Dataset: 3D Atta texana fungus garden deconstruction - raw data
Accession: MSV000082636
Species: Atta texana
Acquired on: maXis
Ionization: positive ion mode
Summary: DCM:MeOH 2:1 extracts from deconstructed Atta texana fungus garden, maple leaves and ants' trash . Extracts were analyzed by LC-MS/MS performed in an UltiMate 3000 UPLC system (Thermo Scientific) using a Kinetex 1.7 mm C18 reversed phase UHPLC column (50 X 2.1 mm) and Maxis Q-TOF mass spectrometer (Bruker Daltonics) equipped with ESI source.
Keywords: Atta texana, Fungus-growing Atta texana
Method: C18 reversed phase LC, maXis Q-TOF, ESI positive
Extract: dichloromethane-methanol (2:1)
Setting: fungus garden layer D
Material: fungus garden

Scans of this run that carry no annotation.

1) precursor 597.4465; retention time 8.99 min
m/z,Relative intensity
95.0804,6
107.0799,7
109.1001,7
132.0989,6
133.0995,6
137.0899,5
156.0630,9
175.1122,5
177.0842,8
200.0953,5
205.1915,7
217.0784,5
221.0766,9
317.2036,5
411.3621,100
412.3661,24
413.3660,5
439.2065,6
488.3806,6
517.4532,6
595.3656,6
597.4521,56

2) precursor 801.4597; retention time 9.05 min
m/z,Relative intensity
533.2547,42
534.2609,14
535.2692,2
592.2679,38
593.2746,100
594.2790,27
595.2784,6
799.5334,4
801.4587,49

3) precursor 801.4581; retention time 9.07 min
m/z,Relative intensity
95.0803,2
105.0694,2
161.1296,2
173.1374,3
184.0757,4
423.3552,2
432.1550,2
459.2105,2
472.1436,3
492.1760,20
493.1830,9
522.1829,3
532.2421,3
533.2573,47
534.2554,14
535.2609,5
592.2680,35
593.2744,100
594.2789,34
595.2769,8
799.6105,2
801.4589,33

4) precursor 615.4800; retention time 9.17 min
m/z,Relative intensity
111.1351,4
167.0665,4
169.0471,8
169.0840,3
177.0858,100
178.0887,13
191.1053,3
193.1172,54
194.1209,11
195.0653,6
197.0793,8
207.1748,3
222.0444,4
223.0563,9
223.1283,4
241.0749,6
289.2804,5
304.1201,4
309.2012,19
337.2360,27
469.3470,14
470.3441,6

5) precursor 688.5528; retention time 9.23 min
m/z,Relative intensity
111.0422,6
135.1125,5
145.0993,3
163.1074,6
177.1253,4
181.1199,100
182.1226,16
183.1344,11
205.1214,3
231.1010,7
273.1824,7
283.1658,4
301.1775,38
302.1808,7
319.1877,10
320.1886,3
329.1757,4
347.1795,5
403.3542,4
565.4589,4
625.4792,3
626.4811,3

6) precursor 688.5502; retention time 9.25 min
m/z,Relative intensity
95.0843,4
111.0409,11
135.1123,5
145.1000,5
163.1079,5
177.1232,5
181.1198,100
182.1249,10
183.1367,11
203.1062,4
205.1202,6
231.0995,8
273.1869,5
282.2747,6
283.2845,5
301.1778,49
302.1839,12
319.1866,12
329.1721,4
347.1837,4
403.3486,4
625.4810,4

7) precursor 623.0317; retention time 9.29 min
m/z,Relative intensity
269.9356,5
287.9454,6
289.9415,7
331.9547,10
333.9474,4
349.9638,4
351.9566,5
353.9579,4
373.9648,4
393.9716,19
413.9767,12
415.9731,12
437.3400,9
455.9868,19
457.9830,6
475.9929,19
477.9889,44
478.9887,7
540.0060,98
541.0131,10
558.0170,29
623.0330,100

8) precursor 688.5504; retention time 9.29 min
m/z,Relative intensity
110.0571,21
156.0633,67
165.0871,18
178.0902,14
181.1198,34
184.0605,16
185.0573,20
202.0678,100
264.2642,24
265.2685,21
268.1898,51
273.1868,16
282.2785,47
283.2797,38
296.1856,33
300.2872,15
301.1833,26
314.1932,47
426.3195,58
427.3198,28
666.6406,18
667.6431,14

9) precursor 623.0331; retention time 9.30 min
m/z,Relative intensity
125.9883,5
269.9347,6
289.9424,7
291.9359,5
331.9535,13
333.9510,5
351.9594,11
353.9531,6
373.9639,5
393.9676,23
395.9619,5
413.9750,16
415.9692,18
455.9858,26
457.9842,9
475.9932,27
477.9893,39
478.9823,4
540.0048,100
541.0071,16
558.0157,34
623.0309,88

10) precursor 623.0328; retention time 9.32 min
m/z,Relative intensity
204.9756,5
269.9356,6
287.9442,5
289.9394,11
291.9359,5
292.9254,5
331.9516,16
349.9568,5
351.9587,10
353.9550,7
371.9707,6
393.9699,28
413.9756,16
415.9712,20
455.9837,27
475.9940,23
477.9888,44
478.9778,5
540.0060,100
541.0134,14
558.0208,31
623.0311,89

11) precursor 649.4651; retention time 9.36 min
m/z,Relative intensity
173.1288,4
177.0475,5
185.0784,4
195.0596,6
213.0741,80
214.0786,11
219.1792,4
231.0832,4
305.1729,8
365.1898,10
423.2018,9
425.2268,4
477.3164,13
478.3244,5
535.3232,9
536.3319,7
537.3405,12
538.3456,6
589.4462,20
590.4515,12
647.4466,37
649.4601,100

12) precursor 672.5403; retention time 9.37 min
m/z,Relative intensity
132.0958,9
139.0709,9
151.0370,8
154.0818,7
165.0847,6
167.0673,11
171.1130,7
190.8995,7
193.0456,31
195.0625,13
205.1926,8
211.0587,85
213.0735,100
214.0726,9
229.0727,8
231.0860,18
291.1494,8
303.1577,7
306.2348,6
364.1907,6
411.3684,9
611.4954,9

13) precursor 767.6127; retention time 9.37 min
m/z,Relative intensity
127.0731,5
210.0732,4
216.1357,7
234.1476,6
244.1342,11
251.0911,5
262.1382,6
272.1237,6
277.1750,5
280.1507,6
288.1207,6
290.1397,11
306.1290,10
307.1236,5
308.1482,100
309.1491,17
326.1630,4
340.2113,9
382.2180,16
424.2735,9
666.5240,7
767.6102,9

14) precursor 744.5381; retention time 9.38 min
m/z,Relative intensity
205.2012,3
234.1475,3
253.1047,3
262.1457,4
264.2659,17
305.1709,4
306.1354,4
308.1472,25
309.1539,6
317.2253,3
348.1376,3
423.3622,3
460.2623,3
572.3890,13
632.4194,10
633.4277,3
684.5156,22
685.5253,9
686.5179,3
741.5783,3
742.5241,11
744.5387,100

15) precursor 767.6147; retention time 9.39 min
m/z,Relative intensity
182.0769,4
184.0633,3
215.1739,3
216.1358,4
217.1202,5
234.1468,4
244.1314,11
245.1120,3
245.1376,4
251.0887,5
262.1406,20
280.1495,7
288.1209,6
290.1375,8
293.0985,3
306.1341,8
308.1472,100
309.1515,17
310.1518,3
324.1451,3
326.1607,8
512.3569,3

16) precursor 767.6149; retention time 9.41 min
m/z,Relative intensity
109.0959,3
174.1260,3
217.1189,4
234.1449,3
244.1330,6
251.0924,19
262.1421,20
272.1250,4
280.1505,9
288.1193,7
290.1380,11
306.1353,12
308.1479,100
309.1494,13
310.1531,6
322.1975,5
326.1621,14
327.1610,5
340.2105,8
452.3266,4
470.3476,5
512.3689,3

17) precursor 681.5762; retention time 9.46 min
m/z,Relative intensity
191.1804,6
192.1373,16
193.0826,8
217.1562,9
218.1145,7
220.0962,27
225.0714,6
236.1235,9
238.1029,11
262.1065,64
263.1061,11
264.1213,100
264.2687,24
265.1267,13
280.1184,36
281.1174,6
282.1313,29
282.2789,37
283.1330,6
300.2858,12
411.3557,7
666.6280,11

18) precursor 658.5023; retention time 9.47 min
m/z,Relative intensity
132.0977,3
165.0858,5
191.1766,3
225.0737,4
227.0917,6
247.1618,3
261.1804,3
322.1332,3
370.2312,4
388.2354,3
429.3756,4
432.2297,5
433.2400,3
434.2491,10
435.2570,3
544.3605,24
545.3658,5
546.3776,23
547.3806,9
549.3487,3
656.4877,35
658.4990,100

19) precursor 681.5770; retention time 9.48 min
m/z,Relative intensity
179.0680,4
190.1202,15
191.1009,4
192.1369,14
193.0847,6
199.1415,5
218.1147,6
220.0935,15
234.1104,4
236.1253,8
262.1051,36
263.1087,11
264.1218,100
264.2691,12
265.1264,16
280.1170,32
281.1245,4
282.1301,35
282.2799,17
300.2860,10
666.6357,5
679.5510,4

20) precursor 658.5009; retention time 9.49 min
m/z,Relative intensity
127.1076,1
165.0822,2
167.1435,1
201.1631,2
205.1957,1
225.0730,4
226.0788,2
228.0965,2
313.1773,2
347.1956,1
416.2337,2
432.2318,4
433.2365,1
434.2530,7
435.2589,3
544.3604,6
545.3674,2
546.3774,29
547.3768,8
601.4343,1
656.4891,12
658.5027,100

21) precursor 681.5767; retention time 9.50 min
m/z,Relative intensity
163.1106,12
168.1022,5
190.1184,12
191.1224,6
192.1381,22
193.1405,4
218.1151,4
220.1801,4
225.0753,5
236.1283,14
264.1208,100
264.2656,8
265.1277,22
282.1328,49
282.2776,5
283.1272,10
300.2837,11
437.3378,5
577.4206,3
649.6305,3
666.6361,8
679.4324,4

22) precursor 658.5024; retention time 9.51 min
m/z,Relative intensity
121.0293,2
145.1006,2
165.0908,2
193.1346,2
225.0661,2
239.0933,2
255.2014,2
265.1188,2
301.2782,3
322.1321,4
407.3698,2
434.2498,17
435.2485,3
545.4013,2
546.3759,37
547.3753,10
548.3675,2
631.4877,2
655.4650,2
656.4815,2
656.5324,2
658.4991,100

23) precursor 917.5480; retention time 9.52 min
m/z,Relative intensity
520.2437,56
533.2574,47
548.2778,26
551.2676,30
552.2641,28
575.2617,20
591.2535,21
592.2694,38
593.2742,100
594.2775,35
605.2411,44
607.2552,23
623.2490,51
641.2527,19
757.4297,17
801.4578,25
802.4606,19
899.5365,18
900.5473,21
901.5574,21
915.6088,34
917.5507,69

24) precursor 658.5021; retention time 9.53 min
m/z,Relative intensity
107.0466,6
108.0874,7
135.1151,6
141.0929,6
161.1296,7
187.1490,7
189.1605,6
195.1378,6
207.0621,7
225.0750,7
227.0835,8
234.1781,6
271.1030,6
272.1110,6
363.1489,5
434.2479,14
544.3590,15
545.3590,8
546.3699,25
547.3772,17
656.4846,6
658.5027,100

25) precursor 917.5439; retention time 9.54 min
m/z,Relative intensity
519.2380,29
520.2466,37
521.2430,20
533.2569,64
534.2530,23
548.2743,24
551.2686,43
552.2745,36
563.1915,24
591.2608,37
592.2648,51
593.2784,100
594.2807,40
605.2354,28
623.2169,68
624.2208,29
639.2687,29
789.4214,31
801.4633,29
901.5466,35
902.5447,23
917.5503,52

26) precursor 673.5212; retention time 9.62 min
m/z,Relative intensity
165.0886,10
175.1453,5
177.0859,100
178.0888,7
179.0989,4
181.1205,5
193.1174,40
194.1228,5
197.1502,3
227.1022,3
265.1757,34
266.1797,6
281.2025,3
337.2306,27
338.2375,10
339.2443,3
353.2647,4
409.2875,6
425.3250,5
426.3202,4
497.3842,7
498.3836,4

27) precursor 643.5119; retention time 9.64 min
m/z,Relative intensity
177.0869,100
178.0902,7
184.0554,3
193.1175,47
194.1233,6
209.1455,4
249.1459,3
265.1739,3
337.2364,27
338.2363,10
353.2730,5
355.2364,2
497.3801,10
498.3822,4
643.5024,4

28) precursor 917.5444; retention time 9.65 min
m/z,Relative intensity
520.2462,29
533.2565,21
551.2663,25
552.2592,16
575.2624,26
576.2684,18
592.2696,23
593.2761,61
594.2833,21
606.2661,18
607.2640,18
608.2572,18
609.2636,26
623.2445,32
646.3150,15
703.3530,14
719.3514,15
745.3615,66
746.3633,17
901.5555,26
915.5328,23
917.5438,100

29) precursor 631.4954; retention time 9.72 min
m/z,Relative intensity
107.0815,3
147.1162,2
251.1736,3
311.3097,2
342.2166,2
358.0652,2
362.1843,2
405.3561,3
418.2503,19
419.2559,10
422.3316,2
430.3808,2
474.3110,100
475.3174,25
476.3188,8
530.3759,63
531.3317,2
531.3792,27
532.3821,7
586.4376,37
587.4432,15
629.5039,2

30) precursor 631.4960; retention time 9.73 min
m/z,Relative intensity
151.0941,3
159.1138,4
167.1079,3
189.1550,3
199.1115,3
217.1946,4
257.2040,3
342.2240,6
363.1920,3
418.2498,18
419.2512,3
459.3285,10
474.3126,100
475.3152,32
476.3196,5
530.3754,62
531.3762,17
532.3788,3
586.4451,30
587.4424,15
588.4525,4
629.4995,4

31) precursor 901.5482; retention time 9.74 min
m/z,Relative intensity
520.2450,25
521.2501,8
533.2524,57
534.2572,21
549.2502,8
575.2697,11
591.2635,10
592.2646,30
593.2776,100
594.2733,34
608.2614,11
609.2625,16
625.2688,8
627.2886,8
869.5287,29
870.5445,19
871.5135,8
883.5428,15
884.5419,12
885.5596,45
886.5516,22
901.5524,76

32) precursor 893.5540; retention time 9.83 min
m/z,Relative intensity
334.1692,2
362.1609,4
363.1614,2
380.1689,3
539.2408,100
540.2408,31
541.2449,6
555.2299,3
570.2495,3
614.2507,4
615.2560,19
616.2642,4
893.5585,11

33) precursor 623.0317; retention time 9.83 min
m/z,Relative intensity
287.9474,9
288.9259,6
289.9406,21
290.9311,6
331.9557,17
351.9601,17
353.9601,6
393.9712,24
405.3708,19
406.3699,8
411.9824,8
413.9758,13
415.9742,10
433.3656,6
455.9812,21
475.9890,15
477.9898,37
540.0060,100
541.0052,14
558.0128,29
621.4261,7
623.0334,84

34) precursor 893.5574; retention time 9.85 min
m/z,Relative intensity
362.1548,2
380.1667,3
539.2394,100
540.2415,33
541.2377,5
583.2197,2
614.2416,3
615.2565,16
616.2611,5
893.5539,15

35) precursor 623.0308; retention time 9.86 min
m/z,Relative intensity
125.9903,12
153.0945,11
155.0759,9
290.9267,9
291.9489,9
373.9646,12
387.3615,10
393.9807,21
395.9662,12
405.3810,57
406.3815,12
413.9845,14
415.9707,12
416.9644,10
433.3659,13
455.9987,11
475.9980,21
477.9951,44
479.0031,16
540.0183,100
541.0214,18
558.0272,29

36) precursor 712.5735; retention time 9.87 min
m/z,Relative intensity
109.0982,5
115.0363,6
149.0556,14
167.0702,10
173.1259,5
177.0507,15
179.1857,5
189.1598,15
212.0621,7
221.0394,9
222.0439,10
239.0532,100
240.0544,15
241.0631,8
257.0652,9
276.2337,6
295.1139,22
296.1157,5
296.1915,9
313.1238,7
421.3409,6
650.5562,5

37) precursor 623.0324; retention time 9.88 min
m/z,Relative intensity
125.9911,8
274.9318,10
289.9419,13
351.9610,17
352.9422,8
373.9617,10
387.3617,14
393.9673,30
405.3695,32
406.3691,9
413.9818,13
415.9675,22
433.3702,14
455.9832,29
475.9855,28
477.9973,28
540.0056,100
540.9996,12
541.0261,12
558.0197,40
559.0161,9
623.0338,61

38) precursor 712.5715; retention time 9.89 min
m/z,Relative intensity
113.1243,5
149.0557,11
149.1283,4
159.1184,9
168.1105,5
189.1622,5
195.0476,5
195.0663,9
203.1706,5
211.0596,6
215.1389,5
221.0407,27
239.0515,100
240.0587,9
251.1742,5
257.0617,11
261.2251,5
295.1185,15
313.1243,15
411.3775,6
427.3535,5
453.3031,4

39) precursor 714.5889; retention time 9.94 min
m/z,Relative intensity
149.0548,11
149.1251,9
151.0371,7
167.0655,9
169.0492,23
169.0960,10
170.0537,7
179.0266,7
195.0633,21
197.0788,22
203.1393,7
221.0386,33
223.0588,37
239.0528,44
241.0697,100
259.0752,14
295.1192,12
298.1401,10
315.1437,10
316.1482,10
422.3563,6
650.5751,11

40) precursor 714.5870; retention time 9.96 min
m/z,Relative intensity
123.1193,9
149.0590,9
169.0443,13
179.0358,8
191.1440,11
193.0499,11
195.0645,11
203.1775,10
221.0421,100
222.0436,15
223.0568,28
239.0537,24
241.0702,96
242.0831,8
257.0620,23
295.1239,16
297.1313,17
297.1449,20
313.1274,20
315.1435,22
425.2538,9
651.5614,11

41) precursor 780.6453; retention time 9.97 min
m/z,Relative intensity
233.1289,16
251.1334,9
279.1304,19
297.1452,8
335.2648,7
336.1400,13
363.2620,7
381.2688,8
385.2880,7
391.2569,100
392.2599,31
409.2688,49
410.2739,13
493.4044,7
494.4062,8
521.3965,49
522.3955,27
577.4600,7
651.5272,11
652.5287,9
735.5768,30
736.5882,13

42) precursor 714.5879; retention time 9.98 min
m/z,Relative intensity
111.1199,8
121.0972,10
169.0470,51
177.0516,20
179.0338,11
189.1252,8
193.0487,17
195.0646,28
197.0790,21
198.0807,9
221.0416,82
223.0580,53
239.0544,60
241.0690,100
242.0743,12
257.0644,17
295.1146,27
315.1494,12
407.2355,12
423.3531,12
425.2530,9
434.3047,8

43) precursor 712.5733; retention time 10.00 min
m/z,Relative intensity
133.1019,8
149.0617,13
169.0479,15
173.1165,9
175.1129,7
175.1483,7
177.0600,11
193.0539,7
195.0609,18
197.0749,14
221.0440,54
222.0468,10
223.0601,23
239.0526,100
240.0533,18
241.0694,60
259.0785,12
295.1180,14
315.1377,7
351.2404,8
425.2462,8
710.6161,9

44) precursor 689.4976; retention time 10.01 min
m/z,Relative intensity
181.0690,6
187.1409,6
191.1772,12
195.0693,8
197.0886,8
198.0804,6
214.1599,8
223.0563,10
241.0655,8
253.2162,8
283.1436,7
330.2142,6
353.1247,9
363.2921,6
384.3447,6
404.2782,9
465.2437,27
577.3758,47
579.3821,14
580.3788,7
671.5170,8
689.4946,100

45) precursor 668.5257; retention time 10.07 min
m/z,Relative intensity
107.0814,7
119.0819,6
163.1091,41
164.1147,6
189.1609,8
219.1024,5
311.1589,6
313.1740,12
339.1576,18
375.1848,7
521.3668,9
525.4405,10
539.3714,27
540.3978,6
579.4711,19
605.4578,100
606.4563,46
607.4532,10
622.0153,6
623.4642,36
624.4733,21
625.4706,6

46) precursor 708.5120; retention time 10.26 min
m/z,Relative intensity
383.1385,4
423.3609,3
439.2027,18
440.2073,7
495.2649,99
496.2675,21
497.2722,4
551.3275,100
552.3309,35
553.3304,4
607.3906,81
608.3929,30
609.3948,8
663.4536,46
664.4583,16
665.4642,4

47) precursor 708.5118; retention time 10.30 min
m/z,Relative intensity
383.1404,2
439.2025,19
440.2056,4
495.2652,99
496.2691,30
497.2725,5
551.3278,100
552.3310,35
553.3349,7
607.3903,83
608.3940,32
609.3975,7
663.4529,54
664.4572,23
665.4602,5

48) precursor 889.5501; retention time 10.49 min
m/z,Relative intensity
225.0420,11
239.0954,24
355.0721,12
357.0721,10
359.0252,27
533.2516,20
539.2427,64
540.2408,9
551.2281,55
552.2385,23
592.2679,28
593.2779,100
594.2815,44
595.2798,13
609.2746,22
610.2410,24
611.2515,96
612.2529,35
613.2546,12
615.2686,19
887.5731,22
889.5485,57

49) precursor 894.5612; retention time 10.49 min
m/z,Relative intensity
167.0530,5
239.0924,3
240.0933,3
299.0579,3
301.0599,3
355.0660,4
359.0270,3
360.0322,3
361.0294,3
538.2412,3
539.2407,100
540.2482,31
541.2449,9
583.2305,3
611.2581,4
612.2465,7
614.2422,5
615.2618,35
616.2673,11
890.5509,9
891.5670,4
894.5604,22

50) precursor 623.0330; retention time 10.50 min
m/z,Relative intensity
115.0743,9
165.9428,9
227.9254,12
245.9428,9
247.9348,9
289.9421,11
311.9506,16
331.9541,28
351.9549,17
373.9655,14
393.9734,21
395.9730,14
415.9650,14
455.9842,31
475.9888,25
477.9902,40
478.9995,10
540.0067,94
541.0050,12
558.0156,56
621.4269,9
623.0350,100

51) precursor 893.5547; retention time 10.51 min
m/z,Relative intensity
299.0564,4
355.0656,5
359.0338,4
429.0850,4
539.2402,100
540.2442,34
541.2399,5
551.2307,3
583.2242,5
584.2316,4
610.2378,2
611.2507,6
612.2535,4
614.2524,4
615.2573,35
616.2632,9
617.2566,3
889.5593,2
890.5456,4
893.5592,27

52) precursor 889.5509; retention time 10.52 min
m/z,Relative intensity
239.0888,8
299.0624,9
355.0671,14
359.0330,11
429.0918,8
533.2451,8
539.2391,100
540.2429,14
549.2498,9
551.2258,12
591.2585,9
592.2640,15
593.2734,37
594.2820,17
595.2767,9
609.2664,19
610.2775,10
611.2464,21
614.2545,8
615.2535,28
887.5599,16
889.5546,29

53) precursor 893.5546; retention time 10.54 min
m/z,Relative intensity
299.0666,2
359.0257,3
538.2286,3
539.2408,100
540.2433,35
541.2493,8
570.2618,2
571.2648,2
583.2355,5
614.2504,2
615.2575,34
616.2607,11
617.2599,2
893.5544,24

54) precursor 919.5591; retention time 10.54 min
m/z,Relative intensity
477.2607,18
491.2382,18
506.2693,22
518.2314,19
536.2385,20
563.2667,44
564.2675,20
578.2868,77
579.2680,26
591.2600,31
592.2601,16
604.2604,24
605.2640,18
609.2643,25
622.2768,40
623.2836,20
639.2842,24
641.3010,27
901.5458,23
902.5402,17
917.5611,23
919.5613,100

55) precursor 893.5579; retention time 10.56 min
m/z,Relative intensity
167.0500,2
239.0953,3
299.0559,2
359.0244,2
539.2408,100
540.2448,31
541.2507,7
570.2610,2
583.2308,5
611.2769,3
614.2513,3
615.2571,37
616.2623,10
617.2612,4
893.5598,22

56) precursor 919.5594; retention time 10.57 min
m/z,Relative intensity
507.2710,14
518.2276,14
521.2457,17
536.2416,15
552.2749,14
564.2685,15
569.2268,14
578.2867,21
579.2608,72
580.2695,36
581.2756,15
592.2559,20
607.2472,24
622.2800,19
623.2794,27
639.2838,100
640.2842,30
641.3000,17
901.5537,26
902.5507,31
917.5738,42
919.5640,80

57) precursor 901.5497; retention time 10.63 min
m/z,Relative intensity
149.0422,11
167.0533,28
225.0399,45
239.0930,70
281.0482,16
295.1014,11
299.0612,54
344.9739,10
355.0685,100
359.0252,38
373.0851,12
415.0350,15
429.0862,46
593.2697,9
623.2568,11
625.2756,9
823.5156,9
851.5184,10
883.5357,44
884.5337,19
885.5535,13
901.5459,81

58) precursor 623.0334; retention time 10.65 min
m/z,Relative intensity
103.0069,7
110.9806,6
167.0546,14
249.8952,7
287.9413,7
331.9531,13
333.9452,8
352.9429,7
391.9663,6
393.9704,35
413.9761,14
415.9727,15
416.9633,7
455.9841,32
457.9832,12
475.9933,18
477.9866,47
519.0087,6
540.0062,80
558.0167,24
602.0110,8
623.0316,100

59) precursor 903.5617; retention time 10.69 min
m/z,Relative intensity
167.0525,40
221.0848,13
225.0411,32
239.0928,100
281.0479,16
285.0058,17
295.1027,18
299.0615,76
355.0695,100
356.0693,19
359.0264,72
360.0280,12
373.0767,12
415.0347,13
418.9946,13
429.0871,78
520.2432,29
606.2778,15
623.2446,25
885.5499,17
901.5490,19
903.5616,44

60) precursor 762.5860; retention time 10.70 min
m/z,Relative intensity
181.1197,22
212.1316,7
216.1384,9
240.1527,9
270.1174,8
288.1260,12
306.1456,9
316.1889,12
320.1907,9
335.2067,8
408.1956,9
409.2043,9
492.3445,7
494.3501,11
520.3320,17
538.3306,17
539.3429,13
606.4695,12
650.4629,35
651.4638,23
759.6144,8
762.5891,100

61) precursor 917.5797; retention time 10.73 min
m/z,Relative intensity
503.2463,24
504.2564,13
521.2542,25
565.2515,29
566.2372,12
579.2571,62
580.2570,39
591.2632,35
606.2565,27
607.2530,47
608.2560,18
621.2434,12
639.2815,100
640.2887,30
641.2814,15
677.3063,31
799.5368,16
885.5603,38
886.5536,39
901.5270,12
902.5508,12
917.5793,60

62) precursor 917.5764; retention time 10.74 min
m/z,Relative intensity
503.2461,15
520.2407,10
521.2549,13
552.2729,25
565.2488,20
579.2567,35
580.2618,34
591.2495,16
606.2484,26
607.2584,25
608.2514,25
638.2891,10
639.2783,100
640.2800,29
677.3116,10
799.5787,12
885.5522,48
886.5689,32
887.5506,14
899.5491,14
901.5618,13
917.5847,79

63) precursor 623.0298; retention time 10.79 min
m/z,Relative intensity
162.0742,8
182.9727,10
186.9584,16
201.9709,8
204.9689,11
245.9372,12
289.9417,11
291.9370,18
293.1675,8
331.9565,25
332.9407,8
333.9530,11
375.9487,8
393.9683,24
413.9918,15
455.9870,30
475.9991,28
477.9838,38
540.0101,98
558.0117,24
602.0112,9
623.0261,100
